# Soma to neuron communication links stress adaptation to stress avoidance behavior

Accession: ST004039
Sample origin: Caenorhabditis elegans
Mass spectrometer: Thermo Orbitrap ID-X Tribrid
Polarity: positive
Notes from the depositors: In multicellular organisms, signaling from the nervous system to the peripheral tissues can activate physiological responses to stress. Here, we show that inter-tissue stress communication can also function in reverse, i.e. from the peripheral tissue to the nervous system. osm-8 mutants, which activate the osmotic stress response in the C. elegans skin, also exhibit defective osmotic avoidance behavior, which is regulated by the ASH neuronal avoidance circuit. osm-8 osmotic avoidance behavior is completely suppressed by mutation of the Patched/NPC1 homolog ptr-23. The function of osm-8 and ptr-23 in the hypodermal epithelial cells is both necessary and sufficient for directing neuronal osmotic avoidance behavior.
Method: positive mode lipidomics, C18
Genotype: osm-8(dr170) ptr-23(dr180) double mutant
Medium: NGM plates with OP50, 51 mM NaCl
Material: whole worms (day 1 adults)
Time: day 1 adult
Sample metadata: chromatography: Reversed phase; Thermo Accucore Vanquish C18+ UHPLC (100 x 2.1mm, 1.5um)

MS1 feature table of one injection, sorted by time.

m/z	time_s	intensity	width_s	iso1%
274.2011	51	2.4e5	20	-
344.2793	51	2.3e5	12	-
300.1803	51	2.3e5	14	-
326.2687	51	2.0e5	12	-
282.1698	51	2.0e5	8	-
287.1850	51	1.7e5	12	-
304.2479	51	1.7e5	12	-
743.4320	53	1.1e6	8	40
347.2479	53	1.0e6	8	28
372.2196	53	6.2e5	6	-
812.5624	53	5.3e5	11	-
256.2087	53	5.0e5	8	-
255.1590	53	4.0e5	14	-
289.2483	53	3.4e5	8	-
271.1902	53	3.2e5	21	-
270.2061	53	2.9e5	18	-
265.1796	53	2.7e5	12	-
346.2585	53	2.5e5	27	-
257.1854	53	2.1e5	17	-
332.1701	53	1.9e5	14	-
988.5018	53	1.8e5	17	-
436.2542	53	1.6e5	12	-
257.1381	53	1.4e5	14	-
746.3865	53	1.4e5	6	-
253.1796	54	6.2e5	15	21
409.2808	54	5.8e5	6	-
328.2480	54	5.5e5	8	-
361.2635	54	5.1e5	6	-
293.2109	54	4.0e5	14	-
313.2636	54	3.0e5	11	-
306.2062	54	2.9e5	17	-
323.2214	54	2.8e5	18	-
309.2057	54	2.8e5	44	-
313.2007	54	2.5e5	21	-
394.2438	54	2.4e5	14	-
276.1592	54	2.3e5	9	-
298.2374	54	2.2e5	20	-
912.5782	54	2.1e5	6	-
650.4119	54	2.1e5	8	-
256.8505	54	2.0e5	6	-
460.2901	54	1.8e5	9	-
486.3056	54	1.8e5	6	-
315.2162	54	1.6e5	11	-
384.2743	54	1.5e5	29	-
441.7878	54	1.5e5	6	-
292.2269	54	1.5e5	6	-
511.4100	56	1.5e6	8	32
272.2218	56	7.8e5	9	-
598.3734	56	7.2e5	6	-
499.3737	56	5.9e5	12	-
269.1745	56	5.7e5	17	24
316.2476	56	5.4e5	12	-
250.1800	56	5.1e5	8	-
267.1952	56	4.7e5	35	-
279.1954	56	4.7e5	9	-
328.2116	56	3.5e5	8	-
264.1956	56	3.4e5	12	-
634.2940	56	3.3e5	6	-
500.3775	56	3.2e5	8	-
257.1746	56	2.6e5	18	-
280.1906	56	2.3e5	11	-
388.2693	56	2.2e5	17	-
318.2637	56	2.0e5	9	-
379.2154	56	1.8e5	14	-
956.5120	56	1.8e5	8	-
930.4964	56	1.6e5	14	-
575.2890	56	1.6e5	11	-
434.7796	57	1.2e6	14	55
515.3949	57	8.5e5	8	-
316.2382	57	7.0e5	8	-
288.2531	57	6.0e5	11	18
868.5520	57	5.6e5	8	-
730.4420	57	4.5e5	6	-
321.2422	57	4.4e5	43	-
527.3687	57	3.0e5	6	-
299.1850	57	2.8e5	17	-
359.2062	57	2.5e5	11	-
325.2007	57	2.5e5	11	-
262.1799	57	1.8e5	8	-
327.2163	57	1.7e5	9	-
292.1754	57	1.6e5	12	-
503.3110	59	1.4e6	15	39
270.2425	59	6.3e5	12	-
605.2854	59	5.8e5	8	44
262.2010	59	5.3e5	8	-
621.3718	59	5.3e5	11	30
269.2109	59	5.0e5	21	-
297.2059	59	4.0e5	26	-
440.2114	59	3.9e5	6	-
339.2525	59	3.3e5	21	-
300.2531	59	3.1e5	24	-
311.2214	59	3.0e5	14	-
334.2222	59	3.0e5	15	-
400.3053	59	2.3e5	24	-
400.2692	59	1.7e5	14	-
444.3313	59	1.6e5	11	-
574.2854	60	1.1e6	11	-
368.3521	60	6.9e5	8	-
467.2498	60	6.1e5	9	-
352.2328	60	4.7e5	11	-
